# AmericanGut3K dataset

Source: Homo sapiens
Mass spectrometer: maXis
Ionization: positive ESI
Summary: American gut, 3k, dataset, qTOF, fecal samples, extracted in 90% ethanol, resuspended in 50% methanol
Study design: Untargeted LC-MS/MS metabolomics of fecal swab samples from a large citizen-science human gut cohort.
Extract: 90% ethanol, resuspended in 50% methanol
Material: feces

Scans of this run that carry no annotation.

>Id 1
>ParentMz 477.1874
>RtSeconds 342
m/z | Intensity
--- | ---
185.0078 | 43
203.0512 | 52
309.1297 | 50
407.1155 | 39
409.1171 | 89
411.1275 | 182
429.1410 | 51
431.1569 | 88
435.1874 | 64
440.2448 | 54
447.1764 | 59
449.1632 | 674
450.1665 | 178
451.1637 | 66
452.1742 | 40
454.1721 | 392
455.1760 | 133
456.1764 | 44
470.1858 | 69
472.1823 | 999
473.1852 | 216
474.1834 | 159

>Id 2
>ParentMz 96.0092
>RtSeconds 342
m/z | Intensity
--- | ---
86.0097 | 98
86.1051 | 94
87.0044 | 548
88.8990 | 50
88.9477 | 64
90.9465 | 40
91.9983 | 54
92.9961 | 50
96.0091 | 999

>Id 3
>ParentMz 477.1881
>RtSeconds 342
m/z | Intensity
--- | ---
180.9939 | 38
393.1137 | 31
409.1168 | 60
411.1319 | 152
412.1350 | 36
413.1439 | 51
431.1555 | 98
432.1551 | 41
440.2504 | 36
447.1673 | 47
449.1655 | 561
450.1705 | 182
451.1675 | 51
452.1702 | 61
454.1733 | 539
455.1744 | 136
456.1704 | 49
470.1838 | 61
472.1823 | 999
473.1842 | 253
474.1808 | 151
475.1819 | 38

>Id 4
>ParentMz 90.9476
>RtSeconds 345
m/z | Intensity
--- | ---
74.9405 | 40
78.0012 | 79
78.9992 | 67
84.8645 | 40
85.9574 | 46
87.0045 | 999
88.0050 | 616
88.0347 | 39
89.0022 | 228
90.9464 | 157

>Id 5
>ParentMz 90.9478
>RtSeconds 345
m/z | Intensity
--- | ---
77.9989 | 67
79.0030 | 33
79.0194 | 34
87.0043 | 999
88.0040 | 666
89.0010 | 131
90.9458 | 99

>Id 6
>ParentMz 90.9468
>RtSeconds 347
m/z | Intensity
--- | ---
77.9974 | 32
86.9411 | 30
87.0042 | 999
88.0045 | 706
89.0047 | 83
90.9476 | 156

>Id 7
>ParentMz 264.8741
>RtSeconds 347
m/z | Intensity
--- | ---
90.9532 | 84
98.9843 | 156
134.9795 | 118
180.8873 | 237
190.8754 | 182
191.0375 | 121
198.8988 | 150
201.8640 | 98
206.9945 | 87
208.0670 | 98
208.8829 | 173
213.8830 | 87
214.8974 | 118
222.8942 | 118
226.8949 | 999
235.0680 | 124
236.8847 | 121
238.8896 | 165
244.8862 | 90
246.8675 | 136
253.8795 | 141
254.8930 | 445

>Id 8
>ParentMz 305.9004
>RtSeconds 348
m/z | Intensity
--- | ---
95.0868 | 42
180.8883 | 38
190.8748 | 84
192.9737 | 49
198.8992 | 35
208.8825 | 156
218.8698 | 37
219.8892 | 36
223.0997 | 34
225.0820 | 35
226.8945 | 310
235.8694 | 34
246.8640 | 68
253.8789 | 102
254.8852 | 58
264.8734 | 136
276.8961 | 74
280.8845 | 47
281.8716 | 79
282.8834 | 999
283.8893 | 77
296.9117 | 97

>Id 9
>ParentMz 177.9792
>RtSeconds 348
m/z | Intensity
--- | ---
91.0592 | 530
111.9700 | 273
114.9680 | 409
116.9747 | 394
119.0483 | 999
121.0387 | 273
132.9166 | 485
133.0302 | 394
134.9564 | 500
134.9741 | 378
149.9881 | 530
152.9667 | 288
155.9391 | 363
157.9771 | 288
159.9693 | 394
161.9694 | 303

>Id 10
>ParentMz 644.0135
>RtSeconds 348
m/z | Intensity
--- | ---
89.0601 | 99
143.1132 | 82
197.1320 | 65
200.7905 | 65
226.8969 | 127
249.0458 | 70
281.2482 | 71
282.8877 | 122
382.1129 | 73
387.0319 | 63
540.3036 | 66
551.9360 | 76
562.4102 | 73
599.8866 | 76
612.2981 | 90
616.9832 | 275
617.9922 | 88
624.1890 | 85
641.3773 | 238
642.3232 | 80
642.3803 | 71
644.0126 | 999

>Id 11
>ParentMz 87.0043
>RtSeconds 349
m/z | Intensity
--- | ---
77.0007 | 58
78.0031 | 116
87.0051 | 999

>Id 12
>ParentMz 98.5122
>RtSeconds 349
m/z | Intensity
--- | ---
77.9988 | 49
86.0073 | 67
87.0042 | 999
88.0039 | 33
90.9471 | 105
95.0132 | 38
96.0094 | 992
97.0098 | 134

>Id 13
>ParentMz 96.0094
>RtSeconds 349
m/z | Intensity
--- | ---
77.0053 | 61
77.9994 | 137
84.9472 | 30
86.0081 | 34
87.0033 | 378
88.9518 | 76
90.9464 | 51
96.0089 | 999

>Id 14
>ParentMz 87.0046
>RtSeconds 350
m/z | Intensity
--- | ---
83.5034 | 110
84.5013 | 100
87.0029 | 999

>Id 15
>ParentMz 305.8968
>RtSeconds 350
m/z | Intensity
--- | ---
98.9828 | 105
180.8874 | 202
190.8736 | 181
202.8664 | 65
208.8827 | 559
224.8980 | 107
226.8937 | 915
227.8962 | 75
236.8788 | 91
240.8789 | 67
246.8598 | 115
247.1197 | 73
251.8737 | 81
253.8876 | 156
254.8849 | 124
262.8770 | 80
264.8725 | 100
280.8906 | 121
281.8781 | 105
282.8828 | 999
283.8824 | 173
284.8863 | 142

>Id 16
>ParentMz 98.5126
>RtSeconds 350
m/z | Intensity
--- | ---
77.9981 | 47
86.0064 | 35
87.0043 | 999
88.0043 | 42
90.9481 | 110
95.0140 | 41
96.0099 | 953
97.0100 | 129

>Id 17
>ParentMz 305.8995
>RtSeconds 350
m/z | Intensity
--- | ---
81.0719 | 55
151.0932 | 56
172.8624 | 55
180.8882 | 50
197.8910 | 72
208.8843 | 185
215.9032 | 91
226.8945 | 243
227.8964 | 63
236.8762 | 40
238.8961 | 53
246.8622 | 55
253.8850 | 47
254.8890 | 212
258.8829 | 47
264.8739 | 312
265.8838 | 45
276.8966 | 85
280.8868 | 64
281.8762 | 63
282.8818 | 999
283.8907 | 106

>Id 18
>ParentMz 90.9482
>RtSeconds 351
m/z | Intensity
--- | ---
83.9990 | 32
87.0042 | 999
88.0045 | 810
88.0715 | 46
88.9990 | 70
89.0831 | 50
90.9464 | 204

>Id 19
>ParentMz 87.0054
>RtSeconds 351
m/z | Intensity
--- | ---
77.0035 | 71
77.9983 | 133
87.0051 | 999

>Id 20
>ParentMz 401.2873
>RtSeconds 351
m/z | Intensity
--- | ---
115.9599 | 147
116.9637 | 32
133.9699 | 246
151.9794 | 54
243.9355 | 37
246.8028 | 24
246.9307 | 26
247.9317 | 39
296.2897 | 27
325.9895 | 24
331.9569 | 31
335.9892 | 29
346.9933 | 67
356.9951 | 116
366.9985 | 277
367.9980 | 56
373.9646 | 22
376.0005 | 22
377.0017 | 230
378.0044 | 101
387.0080 | 48
401.2874 | 999

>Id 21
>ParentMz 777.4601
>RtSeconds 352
m/z | Intensity
--- | ---
117.0918 | 75
171.1442 | 74
175.1174 | 36
205.0195 | 82
215.1280 | 64
227.2081 | 46
271.2290 | 33
282.8862 | 152
318.7934 | 70
336.8017 | 44
348.2100 | 36
407.3066 | 39
485.7474 | 45
549.3004 | 79
688.9963 | 33
773.5020 | 125
773.5576 | 54
774.4769 | 89
774.5484 | 74
775.4696 | 51
775.5521 | 55
777.4655 | 999

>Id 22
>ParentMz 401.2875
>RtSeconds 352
m/z | Intensity
--- | ---
115.9600 | 66
131.9733 | 8
133.9698 | 77
151.9805 | 14
245.9369 | 16
247.9311 | 11
296.2934 | 18
335.9935 | 19
336.9905 | 15
345.9962 | 12
346.9941 | 30
356.9949 | 82
357.9971 | 10
358.1683 | 11
366.9982 | 151
368.0041 | 32
368.9973 | 14
377.0004 | 121
378.0063 | 49
379.0034 | 13
387.0043 | 19
401.2878 | 999

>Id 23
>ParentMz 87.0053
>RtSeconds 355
m/z | Intensity
--- | ---
77.0003 | 150
87.0037 | 999

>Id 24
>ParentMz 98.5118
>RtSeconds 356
m/z | Intensity
--- | ---
77.9999 | 38
87.0043 | 719
90.9477 | 52
96.0095 | 999
97.0098 | 75

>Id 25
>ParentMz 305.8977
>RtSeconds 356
m/z | Intensity
--- | ---
89.0560 | 56
161.8714 | 62
179.8819 | 59
180.8842 | 108
190.8718 | 115
200.8712 | 74
208.8834 | 154
213.0025 | 58
215.8990 | 135
224.8984 | 62
226.8929 | 999
228.8723 | 62
252.8973 | 93
253.8827 | 278
254.8873 | 120
264.8706 | 112
276.8893 | 219
280.8867 | 160
281.8802 | 92
282.8824 | 920
283.8888 | 115
293.0612 | 80

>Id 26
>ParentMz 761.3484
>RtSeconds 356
m/z | Intensity
--- | ---
133.0835 | 55
213.1866 | 82
249.0408 | 149
293.0656 | 68
305.8960 | 73
336.8032 | 50
482.7304 | 62
549.3068 | 82
593.3307 | 135
637.3580 | 168
638.3586 | 59
681.3901 | 999
682.3934 | 514
683.3938 | 214
685.3856 | 124
695.9751 | 58
721.9440 | 59
739.9653 | 184
740.9705 | 66
759.3364 | 62
759.4495 | 66
761.3443 | 861

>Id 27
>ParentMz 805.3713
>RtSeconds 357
m/z | Intensity
--- | ---
133.0884 | 49
179.0003 | 65
205.0145 | 53
222.0214 | 83
249.0418 | 109
262.0590 | 53
264.8772 | 61
282.8828 | 148
549.3024 | 56
593.3381 | 94
637.3616 | 132
681.3885 | 226
682.3786 | 71
682.4091 | 57
724.4262 | 59
725.4166 | 999
726.4174 | 397
727.4128 | 301
728.4122 | 68
739.9631 | 49
802.5204 | 48
805.3712 | 753

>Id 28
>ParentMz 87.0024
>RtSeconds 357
m/z | Intensity
--- | ---
82.9289 | 61
87.0051 | 999

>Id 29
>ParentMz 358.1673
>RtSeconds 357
m/z | Intensity
--- | ---
167.1492 | 124
177.0370 | 185
177.1651 | 999
186.9304 | 130
190.0154 | 157
200.0329 | 130
216.0315 | 194
221.1019 | 127
226.8931 | 209
227.2041 | 127
246.8108 | 127
296.1298 | 173
300.1617 | 279
312.1588 | 188
313.1571 | 127
318.1765 | 166
330.1755 | 884
331.1760 | 209
336.8011 | 327
354.8145 | 297
356.0505 | 185
358.1662 | 720

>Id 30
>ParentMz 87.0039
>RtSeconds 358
m/z | Intensity
--- | ---
77.9987 | 60
82.9962 | 43
87.0041 | 999

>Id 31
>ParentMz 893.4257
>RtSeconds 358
m/z | Intensity
--- | ---
133.9695 | 52
208.8823 | 80
222.0138 | 47
246.8584 | 46
249.0398 | 185
264.8769 | 44
280.8889 | 56
282.8807 | 107
373.2036 | 59
461.2639 | 58
725.4158 | 77
726.4227 | 52
769.4486 | 98
770.4310 | 78
813.4644 | 866
814.4703 | 413
815.4674 | 183
816.4792 | 44
891.4141 | 96
891.5140 | 50
891.5577 | 47
893.4249 | 999

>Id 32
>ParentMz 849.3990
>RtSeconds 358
m/z | Intensity
--- | ---
205.0130 | 83
227.1717 | 54
249.0442 | 117
282.8817 | 122
293.0685 | 72
354.8140 | 81
361.7383 | 59
381.8073 | 56
681.3799 | 78
725.4116 | 254
726.4052 | 75
767.4297 | 71
768.4481 | 58
769.4379 | 999
770.4415 | 429
771.4523 | 171
772.4448 | 104
773.4443 | 101
789.7457 | 57
847.4214 | 117
847.5525 | 74
849.3980 | 944

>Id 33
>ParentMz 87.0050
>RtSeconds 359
m/z | Intensity
--- | ---
81.6840 | 80
87.0047 | 999

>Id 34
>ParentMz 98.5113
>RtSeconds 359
m/z | Intensity
--- | ---
77.9987 | 36
86.0069 | 46
87.0039 | 917
88.0057 | 31
90.9470 | 214
95.0131 | 58
96.0096 | 999
97.0091 | 84

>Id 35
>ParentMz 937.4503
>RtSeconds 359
m/z | Intensity
--- | ---
205.0124 | 86
222.0151 | 79
249.0429 | 114
251.0408 | 63
274.8001 | 71
282.8840 | 205
336.7958 | 72
354.8170 | 55
397.0758 | 55
410.8085 | 59
461.2618 | 106
464.7397 | 59
512.7296 | 57
538.7113 | 70
813.4651 | 138
855.4976 | 210
857.4931 | 999
858.4916 | 641
859.4937 | 285
860.5015 | 102
935.4682 | 62
937.4514 | 757

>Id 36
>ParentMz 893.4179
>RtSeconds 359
m/z | Intensity
--- | ---
133.9670 | 97
205.0116 | 123
249.0383 | 106
282.8817 | 211
293.0741 | 77
318.7877 | 89
380.1462 | 75
397.3189 | 90
594.3694 | 72
658.0214 | 73
667.7913 | 80
725.4068 | 121
726.4216 | 78
769.4341 | 189
770.4465 | 206
813.4658 | 866
814.4654 | 592
815.4675 | 467
816.4819 | 99
869.3497 | 109
891.4263 | 73
893.4255 | 999

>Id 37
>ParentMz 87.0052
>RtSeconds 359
m/z | Intensity
--- | ---
86.0079 | 449
86.0841 | 56
86.0940 | 51
87.0048 | 999

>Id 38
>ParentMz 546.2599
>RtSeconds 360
m/z | Intensity
--- | ---
133.0840 | 222
160.0435 | 148
162.9672 | 112
162.9924 | 121
205.0155 | 269
222.0197 | 199
223.0366 | 161
235.0050 | 135
249.0420 | 252
254.8938 | 119
257.1147 | 184
464.2517 | 114
495.7945 | 318
500.2177 | 197
505.2872 | 123
506.2766 | 999
506.7836 | 741
507.2802 | 315
507.7784 | 125
543.7769 | 174
544.2814 | 239
546.2637 | 599

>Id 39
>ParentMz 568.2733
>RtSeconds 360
m/z | Intensity
--- | ---
89.0600 | 135
147.0374 | 141
182.0623 | 114
183.0040 | 107
205.0161 | 109
231.0364 | 105
249.0394 | 246
473.7012 | 104
484.2698 | 120
517.3096 | 219
517.7843 | 105
527.2982 | 131
528.2929 | 999
528.7944 | 525
529.2322 | 110
529.2985 | 284
529.7985 | 143
531.2504 | 112
557.7962 | 107
565.3218 | 101
566.3005 | 282
568.2733 | 500

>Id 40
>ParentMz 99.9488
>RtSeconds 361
m/z | Intensity
--- | ---
74.9365 | 39
74.9499 | 42
87.0044 | 258
88.0042 | 218
89.0043 | 36
90.0095 | 77
90.9474 | 999
96.0081 | 136
97.0096 | 583
98.0076 | 265
99.9495 | 311

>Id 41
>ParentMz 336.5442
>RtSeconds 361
m/z | Intensity
--- | ---
148.9970 | 74
175.9844 | 102
176.0058 | 181
184.9881 | 163
185.0084 | 194
193.0506 | 81
197.9956 | 124
206.9998 | 69
237.0046 | 93
237.0390 | 68
250.0132 | 226
251.9824 | 66
271.0060 | 77
271.9193 | 74
272.0055 | 999
294.0131 | 215
303.0217 | 88
312.0266 | 83
324.0364 | 340
325.0368 | 82
333.0439 | 196
334.0360 | 73

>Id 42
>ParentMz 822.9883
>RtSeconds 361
m/z | Intensity
--- | ---
89.0610 | 106
133.0289 | 104
133.0867 | 161
193.0505 | 128
205.0166 | 108
227.1972 | 116
236.8788 | 116
241.1978 | 100
254.8932 | 102
263.1450 | 94
264.8670 | 210
282.8815 | 449
399.4146 | 108
589.0252 | 122
605.0358 | 128
631.0582 | 184
666.3058 | 100
675.0596 | 114
677.0563 | 501
678.0624 | 291
819.9434 | 130
822.9941 | 999

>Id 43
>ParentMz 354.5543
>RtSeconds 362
m/z | Intensity
--- | ---
148.0524 | 327
149.0207 | 203
162.0044 | 151
162.9943 | 233
176.0012 | 291
179.9978 | 197
185.0058 | 285
193.0506 | 321
197.9970 | 227
207.0014 | 230
223.9196 | 142
226.0750 | 142
236.0108 | 160
250.0140 | 357
272.0069 | 999
279.9800 | 270
281.0157 | 394
294.0157 | 548
303.0256 | 254
324.0382 | 148
334.0397 | 206
343.0404 | 442

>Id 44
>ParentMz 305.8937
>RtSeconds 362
m/z | Intensity
--- | ---
119.0882 | 73
150.9712 | 51
180.8854 | 51
190.8738 | 110
197.8844 | 70
198.8986 | 53
201.8611 | 53
204.0828 | 75
206.8850 | 58
208.8810 | 237
219.8702 | 52
226.8926 | 364
235.8957 | 53
236.8816 | 84
241.8748 | 51
253.8843 | 140
254.8894 | 129
264.8741 | 173
280.8852 | 58
281.8755 | 94
282.8835 | 999
283.8815 | 79

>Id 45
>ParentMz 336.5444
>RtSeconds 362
m/z | Intensity
--- | ---
149.0232 | 86
158.0005 | 67
162.9934 | 55
184.9908 | 136
185.0045 | 117
193.0535 | 49
197.9962 | 159
207.0027 | 68
236.0120 | 45
259.0123 | 63
271.0016 | 86
272.0061 | 999
273.0070 | 99
281.0110 | 97
290.8748 | 104
294.0178 | 229
303.0245 | 108
312.0289 | 85
321.0378 | 69
323.0451 | 56
324.0381 | 320
334.0386 | 92

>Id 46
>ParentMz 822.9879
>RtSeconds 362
m/z | Intensity
--- | ---
113.1310 | 170
133.0273 | 150
156.9864 | 155
190.8709 | 247
193.0474 | 216
246.8630 | 173
254.8801 | 173
279.2085 | 155
282.8852 | 816
336.8018 | 280
354.8099 | 163
545.0687 | 163
589.0573 | 214
605.0426 | 211
631.0482 | 201
633.0642 | 153
677.0607 | 884
678.0715 | 541
679.0798 | 173
820.4831 | 145
820.9963 | 343
822.9830 | 999

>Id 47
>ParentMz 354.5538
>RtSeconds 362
m/z | Intensity
--- | ---
110.0344 | 85
139.0547 | 94
149.0000 | 188
149.0224 | 167
153.9853 | 82
157.9969 | 87
161.9951 | 99
162.9931 | 139
185.0075 | 169
192.9903 | 106
198.0013 | 346
245.0138 | 141
250.0082 | 242
259.0340 | 87
272.0040 | 999
279.9808 | 169
294.0166 | 226
321.0418 | 146
324.0370 | 552
325.0392 | 136
333.0387 | 188
343.0478 | 425

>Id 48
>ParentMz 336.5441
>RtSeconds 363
m/z | Intensity
--- | ---
148.9973 | 137
197.9987 | 287
250.0051 | 187
250.0336 | 107
271.0049 | 160
272.0088 | 999
273.0083 | 176
274.8041 | 117
274.8716 | 117
281.0046 | 137
288.8794 | 211
290.8819 | 492
292.8731 | 127
294.0196 | 476
303.0179 | 166
312.0360 | 117
323.0421 | 135
324.0369 | 466
325.0392 | 174
326.0509 | 107
332.8693 | 148
333.0428 | 139

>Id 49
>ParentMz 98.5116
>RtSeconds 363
m/z | Intensity
--- | ---
77.9979 | 64
86.0076 | 38
87.0043 | 769
90.9483 | 105
96.0096 | 999
97.0100 | 105

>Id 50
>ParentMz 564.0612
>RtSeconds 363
m/z | Intensity
--- | ---
89.0591 | 80
190.8714 | 154
201.8639 | 92
208.8824 | 120
209.8834 | 78
226.8944 | 289
246.8650 | 130
254.8849 | 108
264.8759 | 228
271.0829 | 100
273.0635 | 82
282.8819 | 999
305.8990 | 163
433.0323 | 82
435.0185 | 99
451.0514 | 196
452.0531 | 115
467.0611 | 102
469.0620 | 233
470.0643 | 78
561.2859 | 132
561.3721 | 154

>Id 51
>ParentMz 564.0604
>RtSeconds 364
m/z | Intensity
--- | ---
89.0602 | 147
121.0641 | 175
138.0313 | 180
147.0400 | 170
177.1129 | 203
182.0612 | 182
205.0184 | 149
208.8802 | 145
226.8937 | 217
246.8648 | 168
254.8924 | 175
264.8716 | 142
282.8821 | 999
283.8801 | 152
294.1305 | 138
305.9009 | 140
451.0445 | 198
469.0661 | 259
495.0267 | 152
506.7091 | 180
521.1439 | 166
561.3557 | 138

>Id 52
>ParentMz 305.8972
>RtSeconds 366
m/z | Intensity
--- | ---
180.8884 | 235
190.8745 | 90
192.9755 | 67
197.8941 | 63
199.1710 | 160
208.8853 | 231
209.8886 | 59
215.9013 | 66
224.8939 | 85
226.8933 | 489
227.8960 | 85
230.9003 | 60
238.8904 | 59
253.8797 | 123
254.8876 | 144
260.8849 | 111
264.8759 | 163
275.0672 | 71
276.9039 | 96
280.8826 | 137
281.8810 | 90
282.8854 | 999

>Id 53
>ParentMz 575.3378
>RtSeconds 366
m/z | Intensity
--- | ---
89.0589 | 77
117.0914 | 46
133.0865 | 106
138.0361 | 42
147.0423 | 44
147.0820 | 47
160.0463 | 142
177.1111 | 52
182.0591 | 48
195.1084 | 42
204.0674 | 53
205.0156 | 63
205.8206 | 46
247.2049 | 70
247.8006 | 49
249.0419 | 97
306.8401 | 43
319.0880 | 50
425.1443 | 47
495.2552 | 67
573.3577 | 62
575.3400 | 999

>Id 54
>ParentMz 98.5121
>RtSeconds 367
m/z | Intensity
--- | ---
77.9991 | 33
87.0043 | 741
90.9480 | 63
95.0129 | 36
96.0096 | 999
97.0098 | 96

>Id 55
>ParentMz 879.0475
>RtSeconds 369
m/z | Intensity
--- | ---
89.0596 | 294
131.0690 | 103
133.0870 | 315
177.1115 | 185
205.0158 | 115
247.2043 | 177
248.0344 | 82
291.2297 | 142
318.7909 | 121
451.2301 | 150
797.4807 | 236
853.9684 | 139
854.4737 | 90
868.0590 | 100
871.0486 | 92
875.4787 | 168
876.0057 | 173
876.4941 | 167
876.5708 | 216
877.0773 | 378
877.4269 | 97
879.0505 | 999

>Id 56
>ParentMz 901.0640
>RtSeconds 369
m/z | Intensity
--- | ---
89.0598 | 156
133.0850 | 196
144.0743 | 42
247.2063 | 96
248.2071 | 49
282.8846 | 68
291.2321 | 89
451.2325 | 61
495.2535 | 59
865.9998 | 40
875.4952 | 57
875.9847 | 154
876.4875 | 119
876.9930 | 52
877.4931 | 52
897.4947 | 128
897.9963 | 108
898.5043 | 63
898.5874 | 388
898.9965 | 67
899.0860 | 336
901.0626 | 999

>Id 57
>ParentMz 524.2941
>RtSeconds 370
m/z | Intensity
--- | ---
85.1027 | 54
89.0586 | 156
133.0871 | 116
138.0332 | 56
147.0383 | 188
148.0393 | 54
160.0457 | 144
177.1107 | 84
178.9991 | 61
182.0598 | 99
204.0730 | 85
205.0155 | 147
227.2007 | 577
228.2035 | 100
249.0424 | 120
270.1104 | 56
425.1491 | 51
506.5855 | 80
507.2591 | 54
513.1986 | 56
521.5905 | 49
524.2935 | 999

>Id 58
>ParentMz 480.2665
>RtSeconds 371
m/z | Intensity
--- | ---
89.0592 | 21
95.0858 | 19
109.1012 | 19
147.0394 | 76
160.0460 | 61
178.9998 | 35
182.0598 | 61
183.1755 | 34
204.0723 | 54
205.0157 | 62
226.0850 | 36
227.2007 | 462
228.2043 | 79
235.0892 | 44
249.0419 | 69
257.1021 | 31
293.0704 | 30
337.0948 | 30
381.1198 | 21
425.1489 | 19
469.1720 | 19
480.2665 | 999

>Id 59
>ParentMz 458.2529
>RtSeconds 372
m/z | Intensity
--- | ---
85.1006 | 20
95.0853 | 31
138.0347 | 21
147.0377 | 107
160.0461 | 70
179.0007 | 49
182.0598 | 51
183.1746 | 68
204.0725 | 58
205.0154 | 88
226.0853 | 32
227.2009 | 510
228.2036 | 68
235.0928 | 24
249.0429 | 89
257.1047 | 22
270.1124 | 23
293.0693 | 54
337.0934 | 36
381.1220 | 29
425.1474 | 29
458.2543 | 999

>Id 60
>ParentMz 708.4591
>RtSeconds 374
m/z | Intensity
--- | ---
227.2008 | 21
370.1993 | 14
392.2144 | 22
507.2783 | 25
557.2273 | 14
708.4590 | 999

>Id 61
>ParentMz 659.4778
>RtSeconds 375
m/z | Intensity
--- | ---
89.0601 | 46
133.0858 | 62
227.2008 | 999
228.2043 | 146
641.4479 | 133
642.4499 | 46
659.4771 | 215

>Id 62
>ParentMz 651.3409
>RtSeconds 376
m/z | Intensity
--- | ---
179.0002 | 79
205.0159 | 182
222.0185 | 32
227.2015 | 140
249.0417 | 222
275.0564 | 42
293.0682 | 151
319.0842 | 37
337.0952 | 142
381.1215 | 178
382.1232 | 36
425.1470 | 274
426.1502 | 50
469.1721 | 223
470.1763 | 46
563.2865 | 42
605.3196 | 58
607.3142 | 884
608.3176 | 225
609.3157 | 90
649.3458 | 59
651.3404 | 999

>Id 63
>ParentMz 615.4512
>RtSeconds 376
m/z | Intensity
--- | ---
89.0599 | 47
133.0861 | 49
227.2008 | 999
228.2041 | 167
597.4207 | 140
598.4239 | 45
615.4512 | 146
